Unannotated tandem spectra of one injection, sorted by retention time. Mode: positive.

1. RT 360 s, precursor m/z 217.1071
70.990 9
115.042 6
130.964 7
136.081 6
145.954 10
147.113 8
168.930 6
180.800 7
187.090 8
194.943 13
215.090 6
217.105 100

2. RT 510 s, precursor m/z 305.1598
168.079 8
204.855 8
208.877 10
209.827 10
218.004 7
225.144 7
225.885 7
226.948 8
244.127 10
245.095 8
245.898 7
253.923 9
259.904 7
263.911 9
264.047 9
265.919 7
266.208 8
268.105 8
268.917 7
277.888 10
283.919 7
286.912 7
292.915 5
302.316 8
303.104 9
303.131 7
305.156 100

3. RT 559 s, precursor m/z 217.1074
94.004 11
126.967 7
128.954 10
140.993 7
145.957 6
153.962 7
157.085 6
160.811 8
161.842 7
176.969 8
181.003 6
198.154 15
215.096 8
215.116 6
217.105 100

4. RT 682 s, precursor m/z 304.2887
102.048 55
123.118 64
137.826 69
149.136 56
156.136 52
169.129 59
199.867 64
201.895 52
243.111 59
244.149 51
249.788 51
250.191 56
256.259 100
257.270 51
260.248 72
263.901 57
270.178 60
275.904 51
279.170 65
279.296 59
279.912 73
280.863 51
281.924 56
282.897 57
286.278 51
300.900 60
302.137 65
302.162 59

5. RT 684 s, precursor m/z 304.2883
46.940 2
92.065 2
118.085 3
121.117 1
139.041 2
145.155 2
181.883 2
189.781 2
210.234 2
224.285 2
229.202 2
232.071 2
238.958 2
243.905 2
244.112 2
253.159 2
256.265 18
257.168 2
257.266 4
258.866 2
260.253 2
263.907 3
265.135 2
280.012 2
286.352 2
293.677 2
300.859 2
304.285 100

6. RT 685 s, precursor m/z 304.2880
98.938 1
122.082 2
122.979 1
123.091 1
138.978 1
160.834 1
206.837 1
240.184 1
252.994 1
255.212 1
256.227 1
256.263 10
257.261 2
263.911 1
270.142 1
272.979 1
283.996 1
286.275 2
287.277 1
290.703 1
293.308 1
298.842 1
304.284 100

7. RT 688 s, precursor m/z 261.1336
51.953 4
62.064 5
120.074 4
129.998 7
141.955 4
143.996 5
144.109 5
157.115 4
189.066 5
189.863 4
194.898 4
195.093 4
218.048 5
232.900 6
235.085 6
235.928 4
258.280 5
259.280 12
261.130 100

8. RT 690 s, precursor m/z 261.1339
92.029 4
93.086 5
110.978 5
134.937 6
136.153 5
156.950 7
209.984 5
229.993 8
235.871 6
258.276 5
259.280 15
261.130 100

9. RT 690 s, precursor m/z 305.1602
102.117 6
118.080 7
128.868 7
145.858 7
227.891 7
245.114 7
245.891 8
246.900 6
262.868 6
263.908 7
265.015 7
269.143 10
281.916 5
282.928 6
291.060 8
299.924 8
303.166 7
305.158 100

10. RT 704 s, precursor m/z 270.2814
139.904 8
143.889 8
158.958 9
172.992 8
203.085 7
207.081 10
208.179 9
208.892 8
212.132 9
218.952 8
223.165 8
231.986 7
232.824 7
236.940 14
240.935 7
253.834 6
270.279 100

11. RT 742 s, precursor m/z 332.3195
56.037 3
105.918 3
118.087 5
123.082 4
177.857 4
181.086 4
204.849 4
254.278 3
273.147 3
275.880 3
284.291 16
285.288 3
285.860 3
289.147 5
290.849 3
293.888 3
296.281 3
308.893 4
315.182 3
328.236 3
330.230 3
332.316 100

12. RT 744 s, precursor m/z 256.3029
57.948 47
111.971 46
149.914 51
167.912 39
172.874 49
179.913 51
180.926 47
183.152 66
193.910 70
195.137 51
195.905 46
199.166 58
203.947 72
205.908 47
213.923 56
214.920 65
236.133 54
236.938 52
237.938 49
254.106 100

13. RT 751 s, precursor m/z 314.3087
138.971 7
194.912 8
195.068 7
214.988 6
217.861 6
224.786 6
226.880 7
248.912 9
254.287 8
262.714 10
265.178 8
270.317 8
272.845 6
274.020 7
276.080 7
276.775 7
278.184 7
285.875 6
287.887 9
288.871 8
288.911 7
295.074 6
296.296 100
297.173 7
297.300 29
298.299 14
306.046 6
314.305 74

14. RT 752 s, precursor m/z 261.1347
111.034 2
117.970 3
130.016 2
137.100 3
157.090 2
167.214 2
171.860 2
171.993 2
180.972 3
183.864 3
216.907 2
217.856 2
220.007 2
221.853 2
226.969 2
227.107 3
230.872 3
233.921 3
239.941 2
240.898 3
241.133 2
241.176 3
243.928 2
251.907 2
258.991 2
259.074 2
259.151 2
261.131 100

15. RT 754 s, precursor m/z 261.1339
77.047 3
105.865 4
124.980 3
126.999 2
143.977 3
150.964 3
152.944 3
153.817 3
162.935 3
203.053 4
207.055 3
207.132 3
215.163 3
217.071 3
219.116 4
220.193 3
221.980 4
223.061 3
227.108 14
233.234 3
233.735 3
236.118 4
238.943 3
244.049 4
259.128 3
259.224 3
261.131 100

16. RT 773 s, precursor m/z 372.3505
51.992 4
90.872 5
102.097 4
129.093 4
130.093 5
177.115 4
212.834 4
239.156 4
241.999 5
255.231 3
268.265 4
270.277 17
271.275 4
282.282 4
283.271 5
285.881 4
288.289 3
288.833 4
300.890 4
305.861 4
314.060 5
314.809 4
315.848 5
331.853 4
338.122 5
338.360 4
359.248 4
372.347 100

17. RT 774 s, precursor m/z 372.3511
96.962 5
129.089 13
135.119 6
139.927 6
187.051 7
216.901 6
264.937 5
268.275 6
270.279 17
271.286 7
272.280 6
273.309 7
276.139 6
297.870 6
330.166 7
331.900 6
340.178 5
343.147 6
355.320 6
370.359 6
372.347 100

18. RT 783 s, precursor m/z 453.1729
168.036 5
169.118 5
183.993 6
197.980 4
237.107 5
239.165 7
240.166 5
244.118 5
290.086 6
290.194 5
302.051 6
306.979 6
311.262 12
320.263 5
324.204 5
324.383 6
326.282 5
335.000 6
339.246 5
367.858 5
369.785 6
371.168 7
377.889 5
378.028 4
429.072 5
442.157 7
451.260 5
453.167 100

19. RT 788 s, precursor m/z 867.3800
265.725 2
306.941 3
335.740 3
374.257 3
376.953 4
392.821 3
394.416 3
424.401 3
437.205 5
438.210 3
440.198 4
444.394 3
452.952 3
453.167 100
454.170 20
454.251 3
455.166 14
456.172 6
457.198 3
507.865 4
531.672 3
657.798 3
774.140 3
805.851 3
846.053 3

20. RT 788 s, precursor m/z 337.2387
130.903 5
141.959 4
183.832 4
203.780 5
218.966 4
232.969 5
239.165 10
240.163 4
247.999 4
263.071 4
277.961 5
332.125 4
334.287 5
335.202 4
335.266 6
337.234 100

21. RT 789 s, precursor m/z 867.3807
84.961 4
186.834 4
197.894 4
231.974 6
291.073 4
306.871 4
437.191 4
438.773 5
453.101 3
453.167 100
454.171 27
455.172 15
455.884 3
456.168 11
464.959 4
613.882 4
628.999 4
698.302 5
704.611 4
786.544 5

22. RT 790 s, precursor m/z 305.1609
108.885 5
130.041 7
150.080 7
152.917 7
184.891 6
205.200 7
217.772 7
218.893 6
245.877 7
261.917 5
265.190 7
279.217 6
280.867 13
285.279 7
303.228 6
305.156 100

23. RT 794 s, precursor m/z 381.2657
76.076 4
112.037 4
123.034 4
171.064 10
172.058 4
173.081 4
191.969 4
209.228 5
214.104 4
215.791 4
229.902 5
243.947 4
261.901 4
276.864 4
297.869 3
307.886 5
335.856 3
358.882 5
369.081 4
378.322 6
379.236 4
381.261 100

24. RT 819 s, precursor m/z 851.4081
90.978 10
263.714 7
427.355 7
437.070 6
437.103 8
437.193 100
437.270 9
438.192 32
438.423 7
439.192 13
440.982 7
678.703 7
791.587 7

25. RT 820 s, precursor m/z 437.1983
131.021 41
136.090 42
188.207 45
308.883 56
311.694 44
320.373 64
320.863 50
321.247 47
343.829 52
357.361 41
358.362 45
361.867 42
367.374 62
368.236 49
393.042 51
394.049 44
396.653 64
397.779 55
411.116 61
412.165 44
412.428 57
421.356 47
422.364 100
423.688 56
426.894 48
434.266 41
434.311 49
435.330 41

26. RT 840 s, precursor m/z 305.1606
125.974 5
136.049 6
146.821 6
155.957 5
201.937 7
225.027 7
229.169 5
236.892 7
241.931 6
264.736 6
265.125 6
277.258 7
289.073 6
302.918 4
303.139 21
303.201 5
305.157 100

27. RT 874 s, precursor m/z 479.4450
103.058 7
155.021 9
180.108 9
184.891 14
225.140 8
227.159 6
236.941 7
244.233 7
247.053 7
289.822 6
296.165 6
319.309 7
321.323 13
322.335 7
339.279 6
347.163 8
357.180 7
421.364 12
441.217 8
461.427 26
461.481 6
462.421 20
462.450 8
463.423 6
465.010 8
477.405 6
477.454 6
479.439 100

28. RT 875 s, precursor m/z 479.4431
125.110 19
153.087 9
155.009 8
191.245 8
225.141 8
319.111 11
321.327 19
323.334 11
330.763 10
336.920 8
340.274 9
344.890 11
347.167 8
391.159 8
400.229 15
405.368 10
421.359 22
422.371 10
423.357 8
424.377 9
433.048 8
461.428 26
462.431 14
464.458 8
476.277 9
477.207 9
477.267 8
479.440 100

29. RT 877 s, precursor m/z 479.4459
117.077 35
123.076 41
125.132 26
186.138 34
205.004 33
238.273 28
264.873 27
264.967 31
319.096 31
320.313 27
321.327 57
322.308 33
322.331 33
329.273 33
332.779 31
338.086 28
339.298 32
380.428 34
381.325 27
412.388 30
421.359 69
423.377 28
424.390 31
440.305 27
461.424 100
462.427 53
477.324 28
477.420 47

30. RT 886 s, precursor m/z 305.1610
90.019 6
103.954 5
128.954 5
130.028 5
148.954 6
162.908 5
188.224 5
201.938 6
202.943 5
227.894 6
256.295 8
267.985 5
280.886 7
305.159 100

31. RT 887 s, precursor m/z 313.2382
137.002 61
175.016 70
185.929 64
198.937 80
262.787 66
271.162 61
271.276 83
283.199 100
302.930 88
311.189 66

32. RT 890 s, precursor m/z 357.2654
108.943 5
189.964 3
221.119 4
222.945 3
238.000 4
247.908 4
275.079 3
286.019 4
306.913 4
313.204 3
315.160 13
316.155 4
340.285 3
343.369 4
355.287 3
357.261 100

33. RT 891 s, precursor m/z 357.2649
97.065 6
108.093 6
199.114 6
245.230 5
267.155 6
291.050 6
315.154 11
346.315 6
357.262 100

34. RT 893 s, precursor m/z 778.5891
159.964 7
208.004 8
221.148 7
226.955 7
269.208 8
320.855 7
329.245 7
337.201 11
421.222 7
442.070 7
520.144 7
599.495 10
599.900 7
608.102 10
619.696 8
663.730 7
672.651 7
701.399 9
706.722 8
712.863 9
741.251 8
766.480 7
768.062 9
778.582 100

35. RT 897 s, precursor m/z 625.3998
296.895 67
337.131 76
339.851 73
421.344 78
458.701 64
479.146 76
527.184 100
546.263 65
583.376 82
584.068 80
616.824 85

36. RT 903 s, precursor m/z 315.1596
168.087 7
171.001 6
172.011 6
172.986 7
189.014 6
259.132 6
288.853 6
291.002 8
307.765 7
310.105 6
313.137 6
313.200 6
313.237 15
315.157 100

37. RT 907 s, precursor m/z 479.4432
125.105 4
129.993 4
139.039 4
169.077 4
173.081 4
217.097 4
225.141 3
227.191 4
261.019 6
265.174 3
292.066 4
321.331 16
327.070 4
337.105 5
344.143 4
385.760 3
418.318 4
419.328 3
421.366 6
422.366 4
423.371 5
439.261 3
460.404 3
461.428 23
462.428 14
464.449 4
477.411 4
479.438 100

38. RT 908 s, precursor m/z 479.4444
96.069 9
117.073 8
125.103 15
132.092 6
175.116 7
184.059 5
225.141 21
226.146 6
251.175 6
281.256 6
309.688 6
321.055 6
321.327 26
322.329 6
415.994 5
417.005 6
421.356 11
423.369 11
423.384 10
435.719 6
436.721 7
461.426 47
462.428 13
463.419 9
477.080 6
477.363 6
477.420 17
479.438 100

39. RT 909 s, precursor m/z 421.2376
141.100 10
146.981 7
157.020 8
171.037 8
182.061 7
187.011 7
221.051 6
229.074 9
241.940 7
246.178 7
273.309 7
298.957 8
311.210 7
321.141 14
359.203 5
360.213 8
397.784 10
398.288 8
418.746 8
419.178 37
419.268 8
421.234 100

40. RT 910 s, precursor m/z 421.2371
146.980 6
185.010 6
204.045 6
221.054 6
225.210 7
230.794 5
237.227 6
242.089 5
256.987 6
285.956 6
293.180 6
295.912 5
303.225 6
322.155 5
336.109 6
337.143 5
340.058 7
342.967 5
352.091 6
355.832 6
359.219 5
377.225 6
386.168 5
397.768 5
398.249 7
407.055 8
419.179 14
421.233 100

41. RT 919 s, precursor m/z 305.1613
88.872 3
149.025 12
150.027 3
199.209 5
209.848 4
247.122 6
272.937 3
273.194 3
281.937 4
302.923 3
305.157 100

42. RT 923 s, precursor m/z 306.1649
45.047 28
57.063 29
59.954 28
87.011 31
149.023 100
167.036 30
172.858 28
186.228 32
190.868 33
193.127 27
207.883 36
209.105 32
225.906 28
229.863 56
237.908 36
248.899 35
289.907 37
291.206 35
303.229 43
304.162 38
304.248 46

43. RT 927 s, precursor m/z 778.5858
173.078 6
184.066 7
184.088 7
201.118 5
226.951 7
347.211 6
348.292 8
362.916 5
372.776 5
467.038 6
479.190 6
492.261 5
591.393 7
599.518 5
607.007 7
644.765 7
670.679 6
682.986 5
714.674 5
735.025 5
738.975 6
742.935 6
760.978 5
775.126 7
775.525 6
776.418 7
776.573 6
778.581 100

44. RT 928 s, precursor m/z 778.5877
184.064 6
226.951 7
265.965 6
275.197 8
301.139 6
302.214 6
401.229 6
430.921 5
473.700 6
477.010 5
500.430 6
511.875 6
523.959 5
578.881 5
587.282 6
599.543 7
637.424 5
659.746 5
695.707 5
719.616 6
741.012 5
775.659 6
778.581 100

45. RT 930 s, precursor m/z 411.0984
123.039 5
187.011 4
221.172 4
223.059 4
226.985 4
248.068 3
258.089 5
261.901 4
270.091 4
271.983 4
273.325 4
288.810 4
298.200 3
298.238 4
301.294 4
307.217 3
329.244 4
329.830 3
345.245 4
348.351 4
350.188 5
355.797 4
368.776 4
372.127 4
408.779 5
408.900 4
408.960 3
411.094 100

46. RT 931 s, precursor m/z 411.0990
156.985 80
229.911 63
230.938 55
234.025 54
242.950 62
250.179 52
251.140 60
275.200 55
282.853 69
283.175 60
286.905 58
298.120 66
315.158 57
352.822 74
353.140 69
367.072 58
371.161 71
372.165 66
384.959 62
390.871 54
392.166 62
396.340 72
408.078 54
409.189 100
409.272 60

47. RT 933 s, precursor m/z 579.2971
165.886 6
203.925 6
204.240 4
219.173 9
220.178 4
245.068 4
289.879 4
296.213 4
298.310 8
300.834 4
301.139 100
302.143 31
303.156 4
306.174 4
310.802 4
428.346 4
521.451 4
576.388 7
576.497 12
577.500 17

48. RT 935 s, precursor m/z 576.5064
86.091 4
121.928 5
134.059 5
169.108 7
209.159 5
219.175 19
220.172 5
223.754 5
226.945 5
263.020 4
295.159 8
295.241 4
298.307 28
299.128 4
299.207 5
299.318 4
300.310 5
301.140 100
301.194 9
301.221 4
302.139 20
333.148 7
378.977 5
380.024 6
502.091 6
502.542 5
540.344 7
573.401 7

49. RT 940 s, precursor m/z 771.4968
107.973 92
141.055 78
199.108 76
226.953 96
362.933 100
364.170 78
391.920 96
441.920 76
489.027 98
566.902 82
570.865 90
587.534 76
594.555 80
622.718 76
633.086 84
637.948 92
639.724 86
697.752 86
728.932 86
769.134 76

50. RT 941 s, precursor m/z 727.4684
163.149 8
279.157 8
296.008 7
391.872 8
453.224 8
469.348 7
492.784 9
524.821 8
541.359 8
546.535 9
546.749 8
589.508 8
590.523 5
634.889 7
673.260 8
724.473 8
727.459 100

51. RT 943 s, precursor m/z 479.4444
163.829 6
187.223 5
225.138 12
225.165 5
227.152 6
235.745 6
308.271 6
321.328 12
379.667 6
421.357 7
422.363 7
423.363 6
424.383 5
425.321 5
441.132 6
441.442 6
455.154 6
459.397 5
459.448 8
460.148 5
461.430 37
462.434 13
463.427 20
464.419 5
476.789 5
477.252 5
477.476 6
479.438 100

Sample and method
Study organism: Microbial and fungal isolates from lichen
MS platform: maXis
Study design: Microbial isolates (bacteria, fungi, cyanobacteria) were cultured from a Peltigera hymenina lichen on different agar media and extracted for LC-MS/MS. The data were co-networked with lichen scrape spectra to assign molecules to producer microbes.
Dataset: Lichen isolates
Accession: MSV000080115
